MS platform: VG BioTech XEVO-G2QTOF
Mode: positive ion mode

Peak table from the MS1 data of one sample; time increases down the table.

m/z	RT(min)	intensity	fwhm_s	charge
284.913	10.70	2.5e2	2	-
255.231	10.70	2.1e2	4	-
147.928	10.70	1.8e2	2	-
91.503	10.70	2.8e2	2	-
195.996	10.70	1.6e2	2	-
284.906	10.70	1.6e2	2	-
156.994	10.70	1.2e2	3	-
142.121	10.71	4.6e2	3	-
182.960	10.71	1.6e2	3	-
186.982	10.71	4.0e2	6	-
141.983	10.71	2.3e2	5	-
158.959	10.71	1.3e2	1	-
149.930	10.72	2.4e2	2	-
115.962	10.72	1.4e2	3	-
91.498	10.72	1.2e2	1	-
112.518	10.72	4.4e2	3	-
140.994	10.72	2.0e2	3	-
113.019	10.72	3.2e2	2	-
190.960	10.72	1.5e2	3	-
143.125	10.72	1.2e2	3	-
104.105	10.72	1.1e2	1	-
130.050	10.73	2.0e2	1	-
256.915	10.74	1.6e2	1	-
113.017	10.74	4.7e2	3	-
283.271	10.74	2.2e2	3	-
281.246	10.75	1.3e2	4	-
188.960	10.75	1.2e2	3	-
110.019	10.76	2.9e2	3	-
131.532	10.76	2.5e2	3	-
101.071	10.76	2.2e2	2	-
255.233	10.76	2.0e2	2	-
284.911	10.76	1.8e2	2	-
190.956	10.76	1.4e2	2	-
225.165	10.76	1.1e2	2	-
140.998	10.76	1.6e2	5	-
267.272	10.77	2.4e2	2	-
128.106	10.77	1.8e2	3	-
140.992	10.77	1.1e2	3	-
90.509	10.77	3.0e2	2	-
90.502	10.77	2.6e2	2	-
91.505	10.77	1.8e2	3	-
111.523	10.78	3.0e2	4	-
224.164	10.78	3.6e2	7	-
182.963	10.78	1.1e2	4	-
648.214	10.79	1.2e2	3	-
160.977	10.79	1.1e2	1	-
149.928	10.79	1.5e2	2	-
163.038	10.80	2.1e2	2	-
171.147	10.80	1.8e2	3	-
143.127	10.83	1.1e2	3	-
281.247	10.83	3.8e2	2	-
452.389	10.83	1.2e2	2	-
171.143	10.83	1.1e2	2	-
240.160	10.83	1.1e2	4	-
224.158	10.84	2.8e2	3	-
684.496	10.84	1.3e2	2	-
171.151	10.84	1.5e2	4	-
249.260	10.84	1.5e2	2	-
173.132	10.85	1.3e2	3	-
263.241	10.85	1.2e2	4	-
381.083	10.85	2.7e2	1	-
149.029	10.86	1.6e2	2	-
679.428	10.86	1.3e2	3	-
482.396	10.86	1.3e2	2	-
99.080	10.86	1.1e2	4	-
280.262	10.87	4.6e2	6	-
547.372	10.87	1.6e2	3	-
438.372	10.87	1.5e2	2	-
510.417	10.87	1.1e2	3	-
223.989	10.88	3.4e2	2	-
321.224	10.88	2.2e2	4	-
153.126	10.88	3.6e2	3	-
85.079	10.88	3.2e2	3	-
421.355	10.88	2.9e2	5	-
503.346	10.88	2.7e2	3	-
224.991	10.88	1.5e2	2	-
422.377	10.88	1.3e2	5	-
465.377	10.89	2.9e2	2	-
213.220	10.89	1.7e2	7	-
111.519	10.89	1.6e2	3	-
225.165	10.89	1.3e2	2	-
295.234	10.89	1.2e2	3	-
297.083	10.89	1.1e2	2	-
415.276	10.89	3.8e2	8	-
679.438	10.89	2.4e2	12	-
482.414	10.89	2.3e2	11	-
111.116	10.89	2.2e2	4	-
411.221	10.89	2.2e2	8	1
181.124	10.89	1.5e2	5	-
137.134	10.89	1.4e2	4	-
466.413	10.89	1.2e2	7	-
447.101	10.89	1.2e2	3	-
151.097	10.89	1.2e2	4	-
197.191	10.89	1.1e2	4	-
526.431	10.90	2.7e2	10	-
547.380	10.90	1.3e2	3	-
509.393	10.90	1.3e2	7	-
253.217	10.90	1.2e2	2	-
653.453	10.91	4.7e2	3	-
421.349	10.91	4.5e2	7	-
